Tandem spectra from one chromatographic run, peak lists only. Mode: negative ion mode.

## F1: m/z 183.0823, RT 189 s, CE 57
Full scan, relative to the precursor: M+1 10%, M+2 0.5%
68.9957	69
94.9171	43
112.9856	30
136.0702	20
138.9068	30
139.0924	902
183.0822	999

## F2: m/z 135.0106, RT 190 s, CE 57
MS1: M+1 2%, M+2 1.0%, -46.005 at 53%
78.0799	992
101.9546	999

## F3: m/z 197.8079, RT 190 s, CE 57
50.8953	43
61.9881	63
69.0649	48
141.9127	51
160.8421	353
162.8391	878
197.8082	999

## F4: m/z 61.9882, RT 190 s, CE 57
61.9883	999

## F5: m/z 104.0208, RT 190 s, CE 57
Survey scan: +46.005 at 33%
53.3148	966
60.7338	797
62.9694	812
66.4212	940
67.3644	999
86.2184	952
92.1583	965

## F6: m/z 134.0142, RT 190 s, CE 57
71.5846	284
71.6808	296
80.9655	954
107.0364	999

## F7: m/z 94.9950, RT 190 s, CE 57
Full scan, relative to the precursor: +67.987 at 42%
94.9949	999
95.0252	196

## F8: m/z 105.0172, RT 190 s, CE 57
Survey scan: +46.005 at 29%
60.2062	999

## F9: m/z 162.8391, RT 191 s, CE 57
92.9961	86
104.9169	19
118.9924	160
142.9931	29
162.8391	999

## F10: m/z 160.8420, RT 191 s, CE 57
99.9258	92
111.8846	19
116.9285	490
132.1397	21
139.0128	24
142.9249	73
160.8422	999

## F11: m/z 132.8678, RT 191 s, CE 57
77.4540	42
78.8226	59
83.2836	45
94.2929	47
104.9137	49
115.9203	139
118.4355	45
123.5388	47
132.8678	999

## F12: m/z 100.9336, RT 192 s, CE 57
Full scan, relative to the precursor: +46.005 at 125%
73.5198	388
100.9337	999

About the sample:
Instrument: Thermo Q Exactive HF hybrid Orbitrap
Run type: blank
Title: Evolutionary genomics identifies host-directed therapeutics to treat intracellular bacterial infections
